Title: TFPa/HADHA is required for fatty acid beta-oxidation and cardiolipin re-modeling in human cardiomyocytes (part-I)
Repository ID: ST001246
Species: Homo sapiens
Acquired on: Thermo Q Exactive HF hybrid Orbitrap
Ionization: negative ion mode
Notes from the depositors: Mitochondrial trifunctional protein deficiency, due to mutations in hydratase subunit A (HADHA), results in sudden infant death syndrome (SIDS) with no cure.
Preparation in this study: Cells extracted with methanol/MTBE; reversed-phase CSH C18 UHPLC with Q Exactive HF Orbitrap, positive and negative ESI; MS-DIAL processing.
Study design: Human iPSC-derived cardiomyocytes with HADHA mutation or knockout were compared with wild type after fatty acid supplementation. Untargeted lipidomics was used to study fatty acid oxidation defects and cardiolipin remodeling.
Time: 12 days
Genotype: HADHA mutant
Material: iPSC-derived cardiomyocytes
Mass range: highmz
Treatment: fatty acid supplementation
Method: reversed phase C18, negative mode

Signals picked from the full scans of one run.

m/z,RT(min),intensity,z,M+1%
1392.019,5.26,5.6e4,-,-
1357.969,5.26,2.2e4,-,-
1959.320,5.26,1.4e5,1,118
1460.054,5.26,8.6e4,1,114
1261.029,5.26,8.0e4,1,77
1724.263,5.26,7.8e4,-,-
1750.743,5.26,6.2e4,-,-
1966.395,5.26,2.5e4,-,-
1337.916,5.26,2.4e4,-,-
1292.053,5.26,2.4e4,-,-
1417.997,5.26,2.4e4,-,-
1369.054,5.27,1.9e5,1,84
1424.022,5.27,1.9e5,-,-
1613.168,5.27,1.8e5,1,45
1483.138,5.27,1.6e5,1,75
1467.106,5.27,1.4e5,-,-
1431.021,5.27,1.3e5,-,-
1444.995,5.27,1.2e5,-,-
1762.762,5.27,1.1e5,1,44
1759.721,5.27,9.9e4,-,-
1654.191,5.27,9.8e4,-,-
1760.225,5.27,9.8e4,-,-
1763.260,5.27,8.4e4,-,-
1746.213,5.27,7.6e4,-,-
1557.105,5.27,7.5e4,-,-
1732.731,5.27,7.4e4,2,127
1750.251,5.27,7.0e4,-,-
1433.019,5.27,6.8e4,-,-
1587.193,5.27,6.6e4,-,-
1507.188,5.27,6.6e4,-,-
1663.206,5.27,6.5e4,1,106
1746.721,5.27,6.4e4,-,-
1967.390,5.27,6.2e4,-,-
1221.825,5.27,5.4e4,-,-
1588.091,5.27,5.0e4,-,-
1430.511,5.27,3.2e4,-,-
1294.869,5.27,2.7e4,-,-
1678.200,5.28,1.7e5,1,102
1571.177,5.28,1.4e5,1,98
1209.736,5.28,8.3e4,1,95
1521.127,5.28,8.1e4,-,-
1650.166,5.29,1.3e5,1,99
1586.191,5.29,8.9e4,-,-
1624.152,5.29,6.3e4,1,103
1639.181,5.29,4.7e4,-,-
1616.120,5.29,3.5e4,1,82
1379.990,5.29,3.7e4,-,-
1995.375,5.30,9.6e4,1,161
1395.066,5.30,8.6e4,1,65
1322.061,5.30,8.0e4,1,91
1493.115,5.30,7.8e4,1,68
1247.850,5.30,6.4e4,1,64
1969.362,5.30,6.3e4,1,106
1520.057,5.30,5.4e4,1,108
1704.214,5.30,2.5e4,-,-
1588.168,5.31,1.5e5,1,97
1422.030,5.31,1.2e5,-,-
1497.838,5.31,9.8e4,1,104
1537.169,5.31,6.3e4,-,-
1393.980,5.31,4.9e4,2,115
1319.884,5.31,3.7e4,1,92
1925.429,5.32,3.0e4,-,-
1886.410,5.32,2.8e4,2,321
1498.289,5.32,1.1e5,1,93
1499.247,5.32,6.8e4,-,-
1361.927,5.32,6.3e4,1,114
1594.118,5.32,5.7e4,-,-
1272.865,5.32,4.1e4,-,-
1497.041,5.32,4.0e4,-,-
1452.093,5.32,3.9e4,-,-
1286.041,5.32,3.4e4,1,83
1387.958,5.32,2.5e4,1,91
1608.137,5.33,1.1e5,1,76
1287.831,5.33,1.1e5,-,-
1425.024,5.33,8.5e4,-,-
1482.311,5.33,8.5e4,-,-
1572.124,5.33,6.8e4,1,131
1550.115,5.33,6.7e4,-,-
1492.114,5.33,6.0e4,-,-
1527.371,5.33,5.0e4,-,-
1300.055,5.33,4.1e4,1,109
1289.836,5.33,4.0e4,-,-
1676.178,5.33,3.5e4,1,74
1406.058,5.33,3.5e4,1,127
1596.128,5.34,2.4e4,-,-
1562.168,5.34,7.3e4,-,-
1705.214,5.34,2.2e4,-,-
1550.101,5.35,6.7e4,-,-
1861.394,5.35,3.2e4,2,140
1595.128,5.35,3.0e4,-,-
1519.103,5.35,2.8e4,-,-
1326.426,5.35,2.6e4,-,-
1238.771,5.35,1.1e5,1,90
1288.835,5.35,7.2e4,-,-
1260.794,5.35,2.9e4,-,-
1925.302,5.36,8.8e4,1,137
1211.752,5.36,1.4e5,1,76
1614.172,5.36,9.8e4,1,97
1634.151,5.36,8.6e4,1,96
1899.917,5.36,6.4e4,2,166
1640.185,5.36,5.4e4,1,69
1620.128,5.36,4.0e4,-,-
1874.401,5.36,3.7e4,-,-
1326.930,5.36,2.6e4,-,-
1407.488,5.36,2.6e4,-,-
1465.050,5.36,2.5e4,-,-
1951.438,5.36,2.5e4,-,-
1774.767,5.36,2.3e4,-,-
1925.923,5.37,7.0e4,2,126
1338.937,5.37,2.5e4,2,156
1398.023,5.37,2.3e4,-,-
1399.031,5.38,3.3e4,-,-
1478.112,5.38,2.5e4,-,-
1912.915,5.39,7.5e4,2,277
1598.141,5.39,6.2e4,1,92
1575.217,5.39,5.4e4,1,94
1646.154,5.39,3.6e4,1,103
1937.928,5.39,3.2e4,-,-
1577.923,5.39,1.7e5,2,129
1504.131,5.39,1.7e5,1,107
1938.934,5.39,1.5e5,2,168
1660.173,5.39,1.5e5,1,105
1580.418,5.39,1.1e5,1,27
1578.481,5.39,7.2e4,2,172
1613.192,5.39,3.9e4,-,-
1520.098,5.39,3.3e4,1,103
1925.428,5.39,3.0e4,-,-
1563.021,5.39,2.6e4,-,-
1421.497,5.39,2.5e4,-,-
1419.995,5.39,2.4e4,2,112
1960.468,5.39,2.4e4,-,-
1595.579,5.40,4.1e4,-,-
1957.957,5.40,3.6e4,2,199
1800.272,5.40,2.7e4,2,125
1579.930,5.41,8.9e4,-,-
1959.958,5.41,5.2e4,-,-
1657.599,5.41,3.5e4,-,-
1580.369,5.41,1.2e5,1,45
1577.025,5.41,6.5e4,-,-
1578.856,5.41,6.0e4,-,-
1488.101,5.41,4.1e4,-,-
1731.728,5.43,4.9e4,2,185
1569.170,5.43,4.4e4,-,-
1466.059,5.43,3.5e4,1,99
1265.839,5.43,2.7e4,-,-
1351.938,5.43,7.8e4,2,159
1938.429,5.43,6.0e4,-,-
1490.061,5.43,3.8e4,-,-
1563.151,5.43,3.8e4,-,-
1801.292,5.43,2.5e4,-,-
1589.185,5.44,3.3e4,-,-
1264.833,5.44,6.6e4,-,-
1492.068,5.44,6.3e4,1,77
1963.939,5.44,3.3e4,2,191
1745.737,5.44,3.2e4,-,-
1945.307,5.44,2.6e4,1,89
1451.088,5.45,7.4e4,1,36
1745.235,5.45,3.9e4,1,56
1377.449,5.45,3.3e4,2,95
1237.815,5.45,3.2e4,1,79
1364.947,5.45,3.2e4,2,164
1710.186,5.45,2.7e4,1,106
1951.444,5.45,2.3e4,2,167
1977.956,5.46,4.7e4,-,-
1356.096,5.46,3.2e4,-,-
1572.142,5.46,2.4e4,-,-
1758.245,5.46,2.3e4,2,109
1546.119,5.47,7.9e4,1,99
1664.184,5.47,6.3e4,1,100
1532.097,5.47,4.9e4,-,-
1530.097,5.47,4.5e4,-,-
1354.065,5.47,3.2e4,1,96
1644.197,5.47,3.0e4,-,-
1314.063,5.47,1.7e5,1,53
1990.457,5.47,4.9e4,-,-
1977.450,5.47,4.6e4,1,106
1390.457,5.47,3.9e4,-,-
1406.118,5.47,3.5e4,1,101
1504.084,5.47,3.0e4,1,94
1210.009,5.47,2.8e4,-,-
1379.460,5.47,2.7e4,-,-
1736.201,5.48,3.3e4,1,88
1704.216,5.48,9.8e4,1,86
1300.056,5.48,8.6e4,1,100
1531.093,5.48,5.6e4,-,-
1965.448,5.48,5.0e4,2,121
1378.960,5.48,4.4e4,-,-
1458.059,5.48,3.5e4,1,116
1574.133,5.49,1.7e5,1,88
1542.088,5.49,1.5e5,1,102
1626.168,5.49,1.1e5,1,112
1516.074,5.49,1.1e5,1,115
1587.120,5.49,1.1e5,1,57
1666.198,5.49,9.5e4,1,87
1712.204,5.49,8.9e4,1,108
1556.141,5.49,8.1e4,1,46
1498.061,5.49,5.9e4,1,96
1282.064,5.49,5.1e4,1,97
1978.956,5.49,5.0e4,-,-
1563.118,5.49,4.1e4,-,-
